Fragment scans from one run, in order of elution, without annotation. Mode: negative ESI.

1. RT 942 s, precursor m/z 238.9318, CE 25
S [above 20% of base peak] | 102.956
M [5-20%] | 112.984 195.139
W [below 5%] | 92.992 107.008 128.932

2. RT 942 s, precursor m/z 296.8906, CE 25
S [above 20% of base peak] | 92.927 102.955
M [5-20%] | 108.036

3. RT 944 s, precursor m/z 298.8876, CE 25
S [above 20% of base peak] | 94.924 102.955 104.952
M [5-20%] | 174.787 188.969 208.011

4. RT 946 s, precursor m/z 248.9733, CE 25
S [above 20% of base peak] | 248.973
W [below 5%] | 112.984

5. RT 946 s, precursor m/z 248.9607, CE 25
S [above 20% of base peak] | 112.984

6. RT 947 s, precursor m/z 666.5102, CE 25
S [above 20% of base peak] | 152.995 241.218 288.293 377.208 604.270 666.504
M [5-20%] | 78.958 104.854 118.946 182.943 203.802 289.682 319.241 345.409 369.802 523.321

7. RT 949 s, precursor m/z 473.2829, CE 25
S [above 20% of base peak] | 473.284
M [5-20%] | 90.934 119.094 244.048 284.995 424.081 465.734

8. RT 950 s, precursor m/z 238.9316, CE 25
S [above 20% of base peak] | 102.956
M [5-20%] | 112.984 195.139
W [below 5%] | 75.974 129.115 206.900 208.798 233.132

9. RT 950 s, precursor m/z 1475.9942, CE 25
S [above 20% of base peak] | 110.883 111.147 111.959 279.232 281.249 521.542 885.520 1003.683 1086.361 1381.629 1475.989

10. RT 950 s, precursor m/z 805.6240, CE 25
S [above 20% of base peak] | 97.478 627.522 759.617
M [5-20%] | 121.400 258.190

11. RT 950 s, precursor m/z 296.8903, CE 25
S [above 20% of base peak] | 92.927 102.956

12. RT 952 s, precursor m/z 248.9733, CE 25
S [above 20% of base peak] | 248.973
W [below 5%] | 112.984

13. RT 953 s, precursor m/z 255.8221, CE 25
S [above 20% of base peak] | 219.845
M [5-20%] | 119.946 236.204 255.822

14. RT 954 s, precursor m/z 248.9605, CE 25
S [above 20% of base peak] | 112.984

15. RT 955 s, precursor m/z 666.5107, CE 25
S [above 20% of base peak] | 152.995 241.217 288.293 377.211 395.220
M [5-20%] | 143.999 254.978 403.087 431.348

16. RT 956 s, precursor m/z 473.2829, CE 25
S [above 20% of base peak] | 97.477 473.284
M [5-20%] | 80.207 119.511 136.680 148.115 218.388

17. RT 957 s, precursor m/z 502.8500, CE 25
S [above 20% of base peak] | 94.923 183.234 230.899 298.887 311.083 338.410 386.453

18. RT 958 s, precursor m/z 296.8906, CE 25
S [above 20% of base peak] | 92.927 102.955
M [5-20%] | 112.983 158.870 160.975 210.114

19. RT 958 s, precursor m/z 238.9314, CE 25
S [above 20% of base peak] | 102.956
M [5-20%] | 112.984 195.138

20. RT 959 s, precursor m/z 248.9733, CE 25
S [above 20% of base peak] | 248.973
W [below 5%] | 112.984

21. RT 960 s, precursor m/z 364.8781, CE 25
S [above 20% of base peak] | 92.927 102.955 228.904
M [5-20%] | 104.049 153.177 167.874

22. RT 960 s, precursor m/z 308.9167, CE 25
S [above 20% of base peak] | 104.953
M [5-20%] | 112.984 138.876 220.853 241.740 266.999

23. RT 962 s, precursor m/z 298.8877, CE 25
S [above 20% of base peak] | 94.924 102.955 104.952
M [5-20%] | 120.931 168.946 285.032

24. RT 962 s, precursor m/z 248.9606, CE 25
S [above 20% of base peak] | 112.984

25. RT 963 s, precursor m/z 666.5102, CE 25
S [above 20% of base peak] | 149.964 152.995 241.217 288.293 377.209 637.362 666.516

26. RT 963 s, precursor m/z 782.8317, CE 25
S [above 20% of base peak] | 82.096 84.885 92.953 175.064 238.931 306.918 580.927

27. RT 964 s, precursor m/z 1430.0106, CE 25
S [above 20% of base peak] | 78.957 152.995 230.210 253.219 255.233 281.248 283.265 417.242 619.334 699.499 1173.069 1224.024 1322.318
M [5-20%] | 435.251

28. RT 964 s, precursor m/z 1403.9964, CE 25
S [above 20% of base peak] | 152.995 255.233 281.249 391.225 409.238 417.240 673.477
M [5-20%] | 78.957 136.923 333.746 435.249 518.012 653.172

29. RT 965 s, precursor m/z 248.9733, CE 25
S [above 20% of base peak] | 248.973
W [below 5%] | 112.984

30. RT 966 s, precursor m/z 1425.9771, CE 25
S [above 20% of base peak] | 100.022 255.234 281.249 347.058 592.689 608.104 685.566 879.408 1190.845 1425.962

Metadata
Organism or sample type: Homo sapiens
Acquired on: Thermo Q Exactive Orbitrap
Sample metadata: blank or medium control
Study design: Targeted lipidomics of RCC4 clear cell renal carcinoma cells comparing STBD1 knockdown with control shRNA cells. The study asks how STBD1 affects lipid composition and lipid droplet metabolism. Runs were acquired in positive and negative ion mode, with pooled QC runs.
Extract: methanol-chloroform lipid extraction
Material: renal cancer cells
Medium: DMEM with 10% fetal bovine serum
Method: negative ion mode
Strain: RCC4
Genotype: control shRNA (shNC)
Study: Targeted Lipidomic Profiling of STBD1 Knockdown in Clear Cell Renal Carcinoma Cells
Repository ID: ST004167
